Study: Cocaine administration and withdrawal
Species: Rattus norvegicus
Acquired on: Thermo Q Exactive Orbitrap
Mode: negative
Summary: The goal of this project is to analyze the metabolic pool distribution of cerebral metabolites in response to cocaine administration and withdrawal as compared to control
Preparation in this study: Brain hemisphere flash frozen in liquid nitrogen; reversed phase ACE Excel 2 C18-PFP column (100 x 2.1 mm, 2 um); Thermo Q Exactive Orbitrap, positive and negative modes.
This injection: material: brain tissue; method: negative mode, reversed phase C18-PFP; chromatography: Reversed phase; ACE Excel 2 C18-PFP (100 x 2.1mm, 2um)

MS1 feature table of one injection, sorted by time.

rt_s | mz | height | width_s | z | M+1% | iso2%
39 | 431.1 | 2.9e4 | 2 | - | - | -
39 | 938.8 | 2.9e4 | 2 | - | - | -
39 | 726.1 | 2.8e4 | 2 | - | - | -
39 | 685.0 | 2.8e4 | 3 | - | - | -
39 | 621.0 | 2.8e4 | 3 | - | - | -
39 | 269.0 | 2.7e4 | 3 | - | - | -
39 | 897.6 | 2.7e4 | 3 | - | - | -
39 | 542.8 | 2.6e4 | 3 | - | - | -
39 | 436.9 | 2.6e4 | 6 | - | - | -
39 | 439.9 | 2.5e4 | 3 | - | - | -
39 | 371.0 | 2.5e4 | 4 | - | - | -
39 | 560.9 | 2.5e4 | 4 | - | - | -
39 | 878.8 | 2.5e4 | 3 | - | - | -
39 | 275.1 | 2.5e4 | 1 | - | - | -
39 | 749.6 | 2.4e4 | 3 | - | - | -
39 | 986.8 | 2.4e4 | 3 | - | - | -
39 | 312.1 | 2.4e4 | 3 | - | - | -
39 | 480.9 | 2.4e4 | 2 | - | - | -
39 | 908.9 | 2.4e4 | 4 | - | - | -
39 | 202.0 | 2.3e4 | 2 | - | - | -
39 | 789.8 | 2.3e4 | 3 | - | - | -
39 | 581.1 | 2.3e4 | 4 | - | - | -
39 | 856.9 | 2.3e4 | 9 | - | - | -
39 | 432.0 | 2.3e4 | 4 | - | - | -
39 | 981.8 | 2.2e4 | 4 | - | - | -
39 | 519.9 | 2.2e4 | 6 | - | - | -
39 | 952.8 | 2.2e4 | 3 | 1 | 89 | -
39 | 826.7 | 2.1e4 | 4 | 1 | 71 | -
39 | 853.7 | 2.1e4 | 4 | - | - | -
39 | 596.0 | 2.1e4 | 3 | - | - | -
39 | 921.6 | 2.1e4 | 4 | 1 | 81 | -
39 | 767.0 | 2.1e4 | 3 | - | - | -
39 | 989.8 | 2.0e4 | 4 | - | - | -
39 | 859.9 | 2.0e4 | 4 | 1 | 88 | -
39 | 712.0 | 2.0e4 | 4 | - | - | -
39 | 153.1 | 1.9e4 | 4 | - | - | -
39 | 687.0 | 1.9e4 | 4 | - | - | -
39 | 740.2 | 1.8e4 | 4 | - | - | -
39 | 532.9 | 1.7e4 | 6 | - | - | -
39 | 412.1 | 1.7e4 | 4 | - | - | -
